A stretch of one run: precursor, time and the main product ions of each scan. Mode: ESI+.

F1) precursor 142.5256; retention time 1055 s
MZ 134.934 INT 75; MZ 133.028 INT 100; MZ 128.054 INT 88; MZ 125.020 INT 74; MZ 121.960 INT 70; MZ 120.031 INT 74; MZ 118.067 INT 86; MZ 117.054 INT 88; MZ 103.954 INT 70; MZ 61.014 INT 75

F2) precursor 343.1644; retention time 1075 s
MZ 341.151 INT 100; MZ 328.245 INT 48; MZ 323.262 INT 47; MZ 232.151 INT 63; MZ 231.111 INT 48; MZ 223.064 INT 49; MZ 196.129 INT 49; MZ 191.072 INT 52; MZ 188.115 INT 48; MZ 163.075 INT 66

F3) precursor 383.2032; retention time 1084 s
MZ 383.205 INT 67; MZ 381.196 INT 100; MZ 377.268 INT 44; MZ 365.191 INT 44; MZ 361.108 INT 43; MZ 360.126 INT 43; MZ 344.092 INT 43; MZ 310.068 INT 46; MZ 276.102 INT 42; MZ 137.058 INT 67

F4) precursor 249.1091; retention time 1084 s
MZ 225.043 INT 61; MZ 199.081 INT 52; MZ 198.167 INT 100; MZ 197.005 INT 52; MZ 185.130 INT 68; MZ 178.080 INT 59; MZ 173.074 INT 51; MZ 165.044 INT 51; MZ 156.061 INT 61; MZ 132.081 INT 58

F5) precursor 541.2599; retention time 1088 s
MZ 530.459 INT 39; MZ 507.496 INT 100; MZ 503.228 INT 40; MZ 494.650 INT 36; MZ 410.098 INT 39; MZ 383.111 INT 37; MZ 302.126 INT 36; MZ 174.076 INT 40; MZ 137.059 INT 48; MZ 121.098 INT 38

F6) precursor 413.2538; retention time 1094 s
MZ 413.249 INT 88; MZ 411.234 INT 100; MZ 395.159 INT 47; MZ 366.048 INT 36; MZ 362.662 INT 37; MZ 360.213 INT 36; MZ 283.111 INT 55; MZ 266.036 INT 37; MZ 112.049 INT 38; MZ 107.050 INT 38

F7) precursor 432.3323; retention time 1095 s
MZ 432.329 INT 100; MZ 430.221 INT 29; MZ 429.242 INT 39; MZ 405.665 INT 26; MZ 403.212 INT 23; MZ 360.670 INT 25; MZ 301.162 INT 27; MZ 238.027 INT 27; MZ 193.037 INT 23; MZ 118.086 INT 56

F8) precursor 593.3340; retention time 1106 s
MZ 591.320 INT 58; MZ 591.251 INT 51; MZ 575.593 INT 43; MZ 508.216 INT 46; MZ 466.228 INT 39; MZ 441.170 INT 39; MZ 406.097 INT 46; MZ 397.159 INT 39; MZ 344.171 INT 100; MZ 299.139 INT 40

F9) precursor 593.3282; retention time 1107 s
MZ 593.334 INT 100; MZ 591.315 INT 97; MZ 591.188 INT 56; MZ 582.812 INT 55; MZ 567.256 INT 60; MZ 510.224 INT 62; MZ 379.655 INT 66; MZ 344.169 INT 53; MZ 343.167 INT 52; MZ 299.169 INT 53

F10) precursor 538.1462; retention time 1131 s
MZ 536.282 INT 100; MZ 507.501 INT 32; MZ 501.108 INT 29; MZ 454.655 INT 30; MZ 391.076 INT 35; MZ 389.093 INT 77; MZ 372.085 INT 32; MZ 371.076 INT 93; MZ 223.028 INT 72; MZ 205.015 INT 52

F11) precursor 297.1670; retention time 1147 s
MZ 297.167 INT 100; MZ 295.185 INT 65; MZ 283.094 INT 55; MZ 282.114 INT 75; MZ 281.117 INT 65; MZ 279.142 INT 82; MZ 275.122 INT 50; MZ 224.125 INT 49; MZ 220.059 INT 53; MZ 187.070 INT 81

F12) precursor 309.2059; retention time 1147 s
MZ 300.083 INT 97; MZ 294.920 INT 91; MZ 290.066 INT 84; MZ 273.185 INT 100; MZ 260.015 INT 77; MZ 217.140 INT 85; MZ 212.069 INT 99; MZ 198.924 INT 80; MZ 198.075 INT 80; MZ 130.064 INT 79

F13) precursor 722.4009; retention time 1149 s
MZ 722.394 INT 100; MZ 700.339 INT 50; MZ 685.234 INT 56; MZ 623.779 INT 52; MZ 609.750 INT 56; MZ 543.132 INT 61; MZ 334.305 INT 68; MZ 290.034 INT 50; MZ 224.202 INT 87; MZ 159.043 INT 50

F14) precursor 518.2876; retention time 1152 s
MZ 516.651 INT 49; MZ 516.306 INT 62; MZ 516.160 INT 49; MZ 507.489 INT 100; MZ 498.495 INT 71; MZ 431.395 INT 52; MZ 418.878 INT 52; MZ 271.062 INT 58; MZ 167.089 INT 66; MZ 148.046 INT 51

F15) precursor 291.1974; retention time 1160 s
MZ 279.030 INT 77; MZ 277.076 INT 75; MZ 258.053 INT 75; MZ 235.121 INT 77; MZ 235.078 INT 81; MZ 218.107 INT 78; MZ 216.042 INT 77; MZ 174.061 INT 100; MZ 162.941 INT 73; MZ 126.094 INT 77

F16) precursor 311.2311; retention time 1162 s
MZ 309.204 INT 46; MZ 295.094 INT 41; MZ 294.909 INT 60; MZ 291.182 INT 42; MZ 279.156 INT 37; MZ 276.899 INT 67; MZ 273.182 INT 40; MZ 271.103 INT 58; MZ 169.102 INT 44; MZ 107.048 INT 100

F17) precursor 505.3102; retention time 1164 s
MZ 505.316 INT 100; MZ 497.802 INT 33; MZ 494.339 INT 32; MZ 413.059 INT 35; MZ 405.080 INT 35; MZ 351.212 INT 30; MZ 329.173 INT 33; MZ 327.185 INT 30; MZ 321.099 INT 30; MZ 218.081 INT 30

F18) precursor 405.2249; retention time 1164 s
MZ 405.225 INT 82; MZ 394.737 INT 45; MZ 352.730 INT 45; MZ 343.065 INT 100; MZ 323.237 INT 47; MZ 323.072 INT 46; MZ 271.076 INT 43; MZ 253.078 INT 56; MZ 193.949 INT 44; MZ 192.076 INT 47

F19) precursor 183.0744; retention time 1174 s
MZ 169.895 INT 47; MZ 164.032 INT 61; MZ 145.054 INT 48; MZ 143.985 INT 50; MZ 142.980 INT 47; MZ 142.921 INT 47; MZ 141.960 INT 82; MZ 133.978 INT 100; MZ 125.974 INT 56; MZ 106.962 INT 48

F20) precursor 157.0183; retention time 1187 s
MZ 157.015 INT 100; MZ 144.058 INT 23; MZ 142.991 INT 38; MZ 139.007 INT 41; MZ 138.954 INT 22; MZ 132.049 INT 25; MZ 123.028 INT 26; MZ 120.937 INT 22; MZ 106.966 INT 24; MZ 88.950 INT 21

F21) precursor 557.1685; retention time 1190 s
MZ 557.176 INT 52; MZ 488.095 INT 49; MZ 452.178 INT 61; MZ 447.514 INT 45; MZ 387.068 INT 85; MZ 385.220 INT 43; MZ 343.154 INT 51; MZ 343.087 INT 49; MZ 326.081 INT 53; MZ 325.076 INT 100

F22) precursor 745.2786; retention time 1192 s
MZ 623.373 INT 30; MZ 559.149 INT 33; MZ 558.168 INT 24; MZ 557.168 INT 99; MZ 411.464 INT 22; MZ 387.075 INT 100; MZ 369.063 INT 82; MZ 354.099 INT 31; MZ 343.084 INT 37; MZ 254.079 INT 23

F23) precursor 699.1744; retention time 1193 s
MZ 699.169 INT 100; MZ 639.230 INT 36; MZ 448.170 INT 35; MZ 387.073 INT 67; MZ 369.068 INT 65; MZ 367.203 INT 44; MZ 343.085 INT 43; MZ 325.076 INT 51; MZ 306.103 INT 36; MZ 241.188 INT 34

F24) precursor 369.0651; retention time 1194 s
MZ 367.215 INT 100; MZ 353.236 INT 55; MZ 335.083 INT 52; MZ 325.069 INT 51; MZ 317.126 INT 52; MZ 237.074 INT 48; MZ 231.136 INT 55; MZ 185.065 INT 53; MZ 173.058 INT 67; MZ 150.068 INT 52

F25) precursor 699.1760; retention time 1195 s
MZ 699.180 INT 100; MZ 477.239 INT 45; MZ 387.072 INT 49; MZ 369.078 INT 83; MZ 367.212 INT 43; MZ 366.166 INT 47; MZ 353.096 INT 43; MZ 343.086 INT 53; MZ 325.073 INT 54; MZ 170.063 INT 46

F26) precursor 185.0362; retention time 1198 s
MZ 182.047 INT 57; MZ 180.043 INT 51; MZ 170.081 INT 59; MZ 143.953 INT 60; MZ 142.047 INT 50; MZ 134.985 INT 59; MZ 134.046 INT 47; MZ 133.976 INT 100; MZ 131.045 INT 53; MZ 125.989 INT 48

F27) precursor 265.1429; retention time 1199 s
MZ 262.106 INT 55; MZ 248.134 INT 81; MZ 247.137 INT 74; MZ 224.032 INT 53; MZ 221.092 INT 64; MZ 219.145 INT 100; MZ 200.934 INT 52; MZ 191.107 INT 53; MZ 167.101 INT 68; MZ 145.030 INT 57

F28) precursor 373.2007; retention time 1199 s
MZ 371.094 INT 79; MZ 343.721 INT 63; MZ 339.237 INT 74; MZ 307.845 INT 66; MZ 297.105 INT 100; MZ 283.094 INT 62; MZ 239.022 INT 62; MZ 207.051 INT 63; MZ 161.063 INT 61; MZ 135.054 INT 58

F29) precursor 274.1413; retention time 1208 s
MZ 239.964 INT 63; MZ 234.952 INT 100; MZ 233.105 INT 49; MZ 216.936 INT 80; MZ 198.928 INT 70; MZ 189.172 INT 45; MZ 187.061 INT 49; MZ 126.047 INT 45; MZ 121.067 INT 45; MZ 117.093 INT 44

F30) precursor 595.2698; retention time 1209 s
MZ 593.325 INT 100; MZ 593.170 INT 53; MZ 576.212 INT 57; MZ 551.664 INT 59; MZ 513.295 INT 56; MZ 511.169 INT 54; MZ 468.659 INT 59; MZ 462.079 INT 51; MZ 193.089 INT 55; MZ 166.072 INT 51

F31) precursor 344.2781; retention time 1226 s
MZ 326.696 INT 41; MZ 308.259 INT 100; MZ 301.083 INT 38; MZ 281.160 INT 38; MZ 278.258 INT 77; MZ 273.219 INT 40; MZ 255.167 INT 42; MZ 231.081 INT 39; MZ 216.056 INT 40; MZ 214.054 INT 38

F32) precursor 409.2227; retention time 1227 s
MZ 402.694 INT 44; MZ 390.125 INT 42; MZ 366.154 INT 47; MZ 360.152 INT 43; MZ 340.045 INT 44; MZ 290.094 INT 44; MZ 236.158 INT 40; MZ 219.181 INT 43; MZ 177.056 INT 100; MZ 105.030 INT 58

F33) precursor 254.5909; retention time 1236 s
MZ 252.954 INT 59; MZ 237.150 INT 51; MZ 235.954 INT 52; MZ 234.952 INT 100; MZ 234.076 INT 42; MZ 225.075 INT 75; MZ 220.076 INT 49; MZ 216.936 INT 39; MZ 200.920 INT 42; MZ 175.058 INT 38

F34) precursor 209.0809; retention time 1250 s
MZ 209.083 INT 100; MZ 205.085 INT 47; MZ 178.045 INT 67; MZ 177.078 INT 34; MZ 174.982 INT 36; MZ 168.059 INT 41; MZ 156.978 INT 35; MZ 132.094 INT 36; MZ 122.970 INT 35; MZ 119.044 INT 43

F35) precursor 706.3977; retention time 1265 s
MZ 698.320 INT 74; MZ 688.190 INT 77; MZ 603.833 INT 74; MZ 526.605 INT 77; MZ 484.262 INT 69; MZ 435.037 INT 73; MZ 336.326 INT 100; MZ 229.111 INT 82; MZ 156.122 INT 74; MZ 139.072 INT 69

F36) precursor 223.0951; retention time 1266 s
MZ 223.095 INT 100; MZ 221.161 INT 45; MZ 200.081 INT 43; MZ 195.017 INT 43; MZ 184.974 INT 43; MZ 181.126 INT 42; MZ 180.944 INT 65; MZ 174.991 INT 60; MZ 164.072 INT 69; MZ 135.001 INT 42

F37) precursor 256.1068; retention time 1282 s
MZ 240.121 INT 31; MZ 235.946 INT 67; MZ 235.131 INT 99; MZ 226.128 INT 57; MZ 217.113 INT 100; MZ 198.927 INT 30; MZ 194.090 INT 33; MZ 177.097 INT 30; MZ 173.037 INT 30; MZ 135.115 INT 48

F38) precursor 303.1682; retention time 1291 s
MZ 290.154 INT 86; MZ 287.150 INT 52; MZ 284.106 INT 69; MZ 283.158 INT 56; MZ 274.229 INT 54; MZ 273.157 INT 53; MZ 236.144 INT 58; MZ 202.165 INT 52; MZ 136.036 INT 100; MZ 130.075 INT 58

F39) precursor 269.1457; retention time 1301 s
MZ 260.142 INT 53; MZ 232.019 INT 100; MZ 224.083 INT 59; MZ 223.060 INT 50; MZ 217.123 INT 57; MZ 201.171 INT 58; MZ 201.105 INT 55; MZ 199.151 INT 53; MZ 144.074 INT 54; MZ 137.058 INT 51

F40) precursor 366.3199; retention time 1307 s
MZ 366.314 INT 100; MZ 349.255 INT 72; MZ 326.728 INT 63; MZ 323.233 INT 61; MZ 309.141 INT 60; MZ 301.742 INT 58; MZ 293.227 INT 59; MZ 205.013 INT 66; MZ 185.089 INT 60; MZ 151.147 INT 58

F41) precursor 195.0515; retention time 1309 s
MZ 176.013 INT 39; MZ 174.968 INT 100; MZ 173.907 INT 47; MZ 160.992 INT 40; MZ 157.001 INT 40; MZ 156.961 INT 95; MZ 152.950 INT 45; MZ 138.971 INT 50; MZ 134.941 INT 46; MZ 120.952 INT 41

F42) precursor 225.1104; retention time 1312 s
MZ 225.107 INT 81; MZ 216.110 INT 53; MZ 195.050 INT 53; MZ 186.048 INT 53; MZ 184.967 INT 100; MZ 175.086 INT 54; MZ 174.989 INT 59; MZ 166.178 INT 62; MZ 107.048 INT 52; MZ 86.006 INT 52

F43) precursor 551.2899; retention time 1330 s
MZ 549.370 INT 36; MZ 548.377 INT 38; MZ 524.299 INT 47; MZ 523.295 INT 100; MZ 505.281 INT 91; MZ 487.275 INT 35; MZ 469.266 INT 49; MZ 451.231 INT 33; MZ 249.155 INT 32; MZ 133.099 INT 34

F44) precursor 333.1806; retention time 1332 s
MZ 333.184 INT 98; MZ 310.662 INT 91; MZ 290.143 INT 60; MZ 272.146 INT 85; MZ 270.880 INT 65; MZ 245.129 INT 58; MZ 242.831 INT 59; MZ 242.158 INT 71; MZ 167.069 INT 71; MZ 123.060 INT 100

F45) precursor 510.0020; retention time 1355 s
MZ 457.211 INT 87; MZ 440.032 INT 84; MZ 385.071 INT 97; MZ 338.269 INT 100; MZ 287.059 INT 84; MZ 286.049 INT 84; MZ 252.174 INT 84; MZ 229.096 INT 96; MZ 200.824 INT 87; MZ 137.046 INT 85

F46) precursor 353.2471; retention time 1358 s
MZ 351.216 INT 100; MZ 331.993 INT 66; MZ 305.088 INT 81; MZ 251.168 INT 63; MZ 235.164 INT 61; MZ 223.072 INT 62; MZ 213.040 INT 70; MZ 174.135 INT 72; MZ 151.076 INT 65; MZ 143.092 INT 61

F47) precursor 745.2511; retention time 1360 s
MZ 745.250 INT 100; MZ 741.504 INT 34; MZ 706.151 INT 28; MZ 628.472 INT 32; MZ 550.208 INT 30; MZ 417.159 INT 38; MZ 301.146 INT 38; MZ 270.013 INT 28; MZ 253.104 INT 29; MZ 181.048 INT 55

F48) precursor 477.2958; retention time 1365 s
MZ 477.293 INT 100; MZ 475.253 INT 42; MZ 467.356 INT 35; MZ 460.520 INT 40; MZ 459.279 INT 38; MZ 271.134 INT 35; MZ 219.152 INT 36; MZ 200.151 INT 53; MZ 196.129 INT 38; MZ 94.072 INT 34

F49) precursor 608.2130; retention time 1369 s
MZ 608.218 INT 73; MZ 606.205 INT 54; MZ 605.283 INT 69; MZ 605.237 INT 50; MZ 605.190 INT 100; MZ 557.335 INT 52; MZ 410.136 INT 81; MZ 406.137 INT 77; MZ 288.187 INT 54; MZ 135.119 INT 85

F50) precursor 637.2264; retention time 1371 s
MZ 637.235 INT 100; MZ 635.407 INT 34; MZ 635.230 INT 43; MZ 634.468 INT 39; MZ 599.878 INT 37; MZ 432.139 INT 33; MZ 357.121 INT 41; MZ 221.190 INT 32; MZ 207.071 INT 33; MZ 90.007 INT 42

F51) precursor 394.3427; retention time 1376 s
MZ 375.255 INT 100; MZ 350.136 INT 71; MZ 330.163 INT 79; MZ 327.099 INT 69; MZ 311.186 INT 69; MZ 273.873 INT 71; MZ 237.123 INT 78; MZ 187.126 INT 76; MZ 186.045 INT 79; MZ 151.012 INT 70

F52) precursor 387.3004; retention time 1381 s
MZ 387.297 INT 100; MZ 371.253 INT 48; MZ 353.242 INT 31; MZ 240.127 INT 28; MZ 212.053 INT 72; MZ 210.891 INT 29; MZ 175.107 INT 28; MZ 172.084 INT 30; MZ 165.061 INT 29; MZ 149.094 INT 27

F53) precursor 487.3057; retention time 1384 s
MZ 487.309 INT 76; MZ 448.687 INT 59; MZ 417.199 INT 57; MZ 415.162 INT 58; MZ 403.109 INT 61; MZ 381.120 INT 61; MZ 339.231 INT 70; MZ 219.141 INT 59; MZ 173.135 INT 100; MZ 121.105 INT 59

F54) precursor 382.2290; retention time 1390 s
MZ 382.227 INT 100; MZ 380.236 INT 37; MZ 358.659 INT 35; MZ 327.070 INT 39; MZ 296.689 INT 35; MZ 295.143 INT 38; MZ 292.090 INT 43; MZ 198.134 INT 44; MZ 161.098 INT 35; MZ 157.058 INT 42

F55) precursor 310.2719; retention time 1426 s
MZ 310.270 INT 100; MZ 294.914 INT 49; MZ 273.057 INT 38; MZ 264.041 INT 38; MZ 253.208 INT 39; MZ 251.133 INT 36; MZ 243.091 INT 36; MZ 221.084 INT 38; MZ 214.118 INT 48; MZ 166.085 INT 36

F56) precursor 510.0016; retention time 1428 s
MZ 508.189 INT 78; MZ 507.317 INT 70; MZ 500.530 INT 54; MZ 495.064 INT 58; MZ 476.305 INT 53; MZ 458.278 INT 60; MZ 331.099 INT 54; MZ 329.076 INT 55; MZ 322.176 INT 100; MZ 245.154 INT 74

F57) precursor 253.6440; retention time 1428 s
MZ 249.136 INT 25; MZ 242.044 INT 27; MZ 236.126 INT 42; MZ 234.950 INT 100; MZ 224.136 INT 26; MZ 216.944 INT 34; MZ 206.108 INT 24; MZ 202.136 INT 25; MZ 187.053 INT 28; MZ 152.047 INT 27

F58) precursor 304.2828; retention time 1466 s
MZ 304.283 INT 99; MZ 267.106 INT 87; MZ 264.145 INT 52; MZ 258.106 INT 51; MZ 251.141 INT 52; MZ 242.139 INT 84; MZ 237.157 INT 54; MZ 233.124 INT 72; MZ 224.126 INT 100; MZ 150.956 INT 55

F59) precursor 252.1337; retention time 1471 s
MZ 250.110 INT 48; MZ 240.129 INT 100; MZ 233.035 INT 47; MZ 228.121 INT 73; MZ 222.167 INT 54; MZ 210.107 INT 65; MZ 178.098 INT 89; MZ 135.086 INT 48; MZ 127.049 INT 44; MZ 121.061 INT 44

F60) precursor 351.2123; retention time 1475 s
MZ 351.214 INT 100; MZ 349.195 INT 41; MZ 306.910 INT 35; MZ 285.103 INT 31; MZ 278.084 INT 33; MZ 261.878 INT 29; MZ 245.945 INT 35; MZ 180.019 INT 27; MZ 163.960 INT 28; MZ 163.045 INT 27

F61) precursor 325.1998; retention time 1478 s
MZ 325.197 INT 100; MZ 323.178 INT 41; MZ 323.065 INT 52; MZ 303.669 INT 56; MZ 298.125 INT 62; MZ 260.140 INT 65; MZ 227.138 INT 42; MZ 208.107 INT 59; MZ 143.089 INT 40; MZ 136.930 INT 73

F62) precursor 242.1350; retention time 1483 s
MZ 233.129 INT 100; MZ 231.116 INT 58; MZ 224.121 INT 71; MZ 215.123 INT 97; MZ 173.097 INT 47; MZ 173.047 INT 41; MZ 172.120 INT 40; MZ 165.024 INT 43; MZ 145.133 INT 43; MZ 107.087 INT 40

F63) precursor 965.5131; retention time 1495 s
MZ 960.110 INT 97; MZ 833.709 INT 100; MZ 710.082 INT 87; MZ 596.250 INT 84; MZ 536.171 INT 85; MZ 531.265 INT 92; MZ 507.135 INT 84; MZ 501.236 INT 87; MZ 358.196 INT 89; MZ 201.007 INT 82

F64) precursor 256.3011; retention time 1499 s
MZ 256.301 INT 100; MZ 239.206 INT 21; MZ 239.111 INT 18; MZ 230.921 INT 19; MZ 212.237 INT 28; MZ 212.193 INT 20; MZ 200.956 INT 25; MZ 125.096 INT 17; MZ 107.085 INT 20; MZ 102.872 INT 17

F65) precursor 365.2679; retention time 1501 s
MZ 363.318 INT 100; MZ 357.854 INT 61; MZ 347.169 INT 69; MZ 324.163 INT 54; MZ 301.148 INT 51; MZ 294.921 INT 51; MZ 273.235 INT 56; MZ 254.129 INT 51; MZ 243.103 INT 80; MZ 184.176 INT 52

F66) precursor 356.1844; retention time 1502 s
MZ 356.179 INT 100; MZ 354.246 INT 33; MZ 331.189 INT 33; MZ 321.674 INT 43; MZ 304.140 INT 40; MZ 256.267 INT 33; MZ 219.087 INT 33; MZ 185.086 INT 35; MZ 173.129 INT 35; MZ 127.117 INT 33

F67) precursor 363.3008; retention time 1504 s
MZ 361.200 INT 58; MZ 320.354 INT 70; MZ 315.095 INT 100; MZ 282.853 INT 58; MZ 278.127 INT 73; MZ 236.068 INT 64; MZ 194.065 INT 87; MZ 192.890 INT 63; MZ 168.066 INT 65; MZ 159.123 INT 64

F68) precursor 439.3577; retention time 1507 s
MZ 437.349 INT 57; MZ 437.306 INT 51; MZ 413.398 INT 50; MZ 382.157 INT 51; MZ 377.257 INT 50; MZ 189.158 INT 100; MZ 169.097 INT 55; MZ 166.088 INT 59; MZ 137.061 INT 49; MZ 118.089 INT 53

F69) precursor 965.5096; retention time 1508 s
MZ 965.510 INT 100; MZ 962.479 INT 48; MZ 962.016 INT 50; MZ 944.907 INT 45; MZ 868.980 INT 46; MZ 804.288 INT 43; MZ 546.677 INT 45; MZ 540.183 INT 47; MZ 431.295 INT 48; MZ 161.060 INT 46

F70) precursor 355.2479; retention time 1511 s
MZ 355.244 INT 100; MZ 353.150 INT 10; MZ 327.890 INT 11; MZ 321.143 INT 11; MZ 288.976 INT 10; MZ 287.106 INT 11; MZ 256.178 INT 10; MZ 253.064 INT 12; MZ 223.161 INT 11; MZ 123.148 INT 10

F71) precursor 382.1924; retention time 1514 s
MZ 373.094 INT 100; MZ 355.085 INT 65; MZ 347.158 INT 52; MZ 340.822 INT 58; MZ 340.041 INT 52; MZ 339.121 INT 71; MZ 301.193 INT 56; MZ 271.132 INT 57; MZ 231.093 INT 74; MZ 155.986 INT 50

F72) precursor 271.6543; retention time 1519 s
MZ 269.139 INT 54; MZ 259.105 INT 55; MZ 242.243 INT 100; MZ 238.076 INT 61; MZ 231.041 INT 58; MZ 228.054 INT 53; MZ 212.242 INT 87; MZ 150.068 INT 54; MZ 147.048 INT 57; MZ 144.040 INT 55

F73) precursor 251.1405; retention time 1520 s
MZ 242.141 INT 62; MZ 234.955 INT 85; MZ 233.128 INT 48; MZ 224.123 INT 91; MZ 215.120 INT 49; MZ 214.120 INT 79; MZ 206.111 INT 43; MZ 197.104 INT 55; MZ 195.086 INT 45; MZ 171.117 INT 100

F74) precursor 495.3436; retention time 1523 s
MZ 495.349 INT 100; MZ 465.250 INT 39; MZ 437.774 INT 48; MZ 437.269 INT 39; MZ 429.222 INT 42; MZ 274.126 INT 37; MZ 255.168 INT 58; MZ 230.120 INT 28; MZ 199.142 INT 26; MZ 128.066 INT 34

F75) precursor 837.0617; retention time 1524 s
MZ 834.466 INT 4; MZ 632.917 INT 3; MZ 632.408 INT 8; MZ 449.280 INT 4; MZ 432.280 INT 41; MZ 431.276 INT 100

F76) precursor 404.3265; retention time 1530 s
MZ 404.327 INT 98; MZ 393.150 INT 45; MZ 385.169 INT 47; MZ 375.211 INT 45; MZ 358.326 INT 45; MZ 354.128 INT 45; MZ 331.308 INT 100; MZ 287.032 INT 57; MZ 282.178 INT 41; MZ 269.104 INT 42

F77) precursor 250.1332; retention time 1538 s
MZ 234.153 INT 81; MZ 226.138 INT 91; MZ 225.150 INT 82; MZ 207.088 INT 100; MZ 205.099 INT 81; MZ 204.950 INT 84; MZ 176.016 INT 78; MZ 171.076 INT 87; MZ 166.865 INT 81; MZ 137.102 INT 82

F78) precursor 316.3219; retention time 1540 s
MZ 316.321 INT 100; MZ 294.157 INT 11; MZ 288.148 INT 10; MZ 220.150 INT 10; MZ 212.090 INT 9; MZ 209.125 INT 10; MZ 181.024 INT 10; MZ 162.938 INT 9; MZ 160.068 INT 11; MZ 150.087 INT 9

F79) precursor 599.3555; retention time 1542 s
MZ 599.356 INT 100; MZ 597.394 INT 38; MZ 596.410 INT 34; MZ 511.280 INT 58; MZ 495.348 INT 56; MZ 485.235 INT 98; MZ 470.119 INT 35; MZ 447.130 INT 37; MZ 313.230 INT 35; MZ 245.073 INT 33

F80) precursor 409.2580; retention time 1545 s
MZ 409.263 INT 100; MZ 371.251 INT 39; MZ 333.189 INT 31; MZ 316.078 INT 32; MZ 315.080 INT 56; MZ 276.072 INT 30; MZ 269.074 INT 40; MZ 265.066 INT 33; MZ 179.033 INT 51; MZ 147.044 INT 38

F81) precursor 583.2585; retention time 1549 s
MZ 583.261 INT 100; MZ 581.163 INT 29; MZ 566.805 INT 30; MZ 504.769 INT 30; MZ 483.339 INT 23; MZ 476.170 INT 23; MZ 326.810 INT 22; MZ 297.120 INT 48; MZ 147.043 INT 24; MZ 129.063 INT 29

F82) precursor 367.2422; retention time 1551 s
MZ 365.304 INT 80; MZ 330.708 INT 62; MZ 309.165 INT 66; MZ 307.018 INT 100; MZ 300.045 INT 62; MZ 294.085 INT 76; MZ 282.144 INT 64; MZ 267.103 INT 64; MZ 250.035 INT 63; MZ 213.179 INT 61

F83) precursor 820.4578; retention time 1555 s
MZ 820.457 INT 100; MZ 705.268 INT 50; MZ 658.130 INT 57; MZ 593.305 INT 47; MZ 507.135 INT 51; MZ 381.155 INT 46; MZ 380.084 INT 46; MZ 361.069 INT 73; MZ 273.225 INT 54; MZ 269.054 INT 46

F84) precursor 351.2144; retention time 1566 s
MZ 351.216 INT 100; MZ 349.194 INT 19; MZ 337.205 INT 15; MZ 333.092 INT 16; MZ 318.141 INT 16; MZ 313.097 INT 16; MZ 304.900 INT 16; MZ 252.051 INT 15; MZ 251.070 INT 17; MZ 177.128 INT 16

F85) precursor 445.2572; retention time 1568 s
MZ 445.257 INT 85; MZ 443.313 INT 33; MZ 427.244 INT 100; MZ 426.253 INT 32; MZ 418.065 INT 34; MZ 400.936 INT 35; MZ 395.296 INT 42; MZ 368.051 INT 34; MZ 298.085 INT 33; MZ 271.210 INT 37

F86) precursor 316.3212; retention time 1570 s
MZ 316.321 INT 100; MZ 307.186 INT 25; MZ 306.169 INT 48; MZ 304.692 INT 24; MZ 304.161 INT 34; MZ 296.173 INT 69; MZ 295.166 INT 34; MZ 280.160 INT 24; MZ 262.051 INT 31; MZ 106.085 INT 35

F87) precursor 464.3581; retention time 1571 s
MZ 464.357 INT 100; MZ 462.771 INT 44; MZ 460.157 INT 34; MZ 446.336 INT 50; MZ 428.333 INT 43; MZ 413.304 INT 45; MZ 308.284 INT 40; MZ 268.304 INT 45; MZ 243.076 INT 39; MZ 229.195 INT 32

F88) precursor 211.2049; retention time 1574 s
MZ 203.006 INT 45; MZ 179.084 INT 48; MZ 177.042 INT 67; MZ 176.042 INT 100; MZ 167.037 INT 57; MZ 166.953 INT 44; MZ 158.031 INT 79; MZ 154.962 INT 43; MZ 153.039 INT 72; MZ 149.020 INT 46

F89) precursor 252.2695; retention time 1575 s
MZ 252.266 INT 100; MZ 234.948 INT 71; MZ 231.940 INT 48; MZ 229.970 INT 49; MZ 218.090 INT 49; MZ 216.938 INT 64; MZ 213.922 INT 55; MZ 198.931 INT 81; MZ 158.111 INT 47; MZ 148.091 INT 47

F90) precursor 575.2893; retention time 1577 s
MZ 575.297 INT 100; MZ 575.284 INT 79; MZ 573.387 INT 67; MZ 572.657 INT 74; MZ 548.306 INT 68; MZ 512.280 INT 93; MZ 496.603 INT 70; MZ 269.200 INT 63; MZ 185.129 INT 64; MZ 153.049 INT 65

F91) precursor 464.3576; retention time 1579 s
MZ 449.210 INT 48; MZ 428.340 INT 56; MZ 424.165 INT 45; MZ 413.301 INT 100; MZ 392.059 INT 45; MZ 278.240 INT 49; MZ 243.067 INT 74; MZ 225.048 INT 44; MZ 202.097 INT 53; MZ 109.105 INT 46

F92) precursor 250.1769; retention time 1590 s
MZ 250.177 INT 100; MZ 234.949 INT 79; MZ 233.053 INT 32; MZ 216.931 INT 58; MZ 211.142 INT 38; MZ 204.139 INT 35; MZ 174.092 INT 41; MZ 160.071 INT 48; MZ 143.075 INT 35; MZ 134.055 INT 33

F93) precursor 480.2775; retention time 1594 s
MZ 480.284 INT 100; MZ 472.972 INT 56; MZ 464.246 INT 98; MZ 430.259 INT 52; MZ 423.087 INT 55; MZ 414.048 INT 56; MZ 395.368 INT 58; MZ 378.194 INT 54; MZ 353.194 INT 59; MZ 339.221 INT 50

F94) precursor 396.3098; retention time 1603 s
MZ 396.309 INT 97; MZ 394.321 INT 81; MZ 358.053 INT 100; MZ 352.085 INT 84; MZ 334.160 INT 87; MZ 306.091 INT 79; MZ 305.161 INT 79; MZ 289.070 INT 83; MZ 275.135 INT 87; MZ 241.095 INT 88

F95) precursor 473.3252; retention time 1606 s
MZ 473.331 INT 100; MZ 470.378 INT 52; MZ 427.319 INT 50; MZ 420.306 INT 40; MZ 409.309 INT 42; MZ 351.181 INT 41; MZ 201.159 INT 45; MZ 190.163 INT 40; MZ 185.130 INT 79; MZ 159.126 INT 48

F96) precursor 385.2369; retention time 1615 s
MZ 383.232 INT 100; MZ 377.692 INT 81; MZ 367.723 INT 91; MZ 354.705 INT 82; MZ 348.074 INT 71; MZ 318.126 INT 79; MZ 229.123 INT 79; MZ 224.115 INT 74; MZ 173.139 INT 71; MZ 157.098 INT 78

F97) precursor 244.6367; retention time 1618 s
MZ 242.132 INT 85; MZ 233.127 INT 100; MZ 224.123 INT 51; MZ 215.121 INT 32; MZ 210.992 INT 28; MZ 203.051 INT 29; MZ 188.104 INT 30; MZ 179.092 INT 32; MZ 135.128 INT 27; MZ 129.034 INT 35

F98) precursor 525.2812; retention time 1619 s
MZ 525.277 INT 100; MZ 523.302 INT 42; MZ 497.227 INT 31; MZ 496.082 INT 29; MZ 431.276 INT 85; MZ 421.269 INT 31; MZ 384.119 INT 31; MZ 341.302 INT 94; MZ 305.890 INT 30; MZ 290.088 INT 29

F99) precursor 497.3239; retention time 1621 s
MZ 495.260 INT 100; MZ 483.330 INT 87; MZ 483.300 INT 82; MZ 446.712 INT 100; MZ 414.199 INT 70; MZ 355.261 INT 78; MZ 282.696 INT 75; MZ 270.278 INT 70; MZ 269.109 INT 71; MZ 266.159 INT 75

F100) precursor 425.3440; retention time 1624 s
MZ 423.252 INT 73; MZ 419.774 INT 91; MZ 411.215 INT 100; MZ 360.862 INT 66; MZ 351.700 INT 68; MZ 289.280 INT 64; MZ 228.116 INT 73; MZ 201.152 INT 66; MZ 189.158 INT 75; MZ 121.107 INT 64

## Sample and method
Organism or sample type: Mus musculus
Instrument: maXis
Material: feces
Project: Autism MIA mouse model 20140808
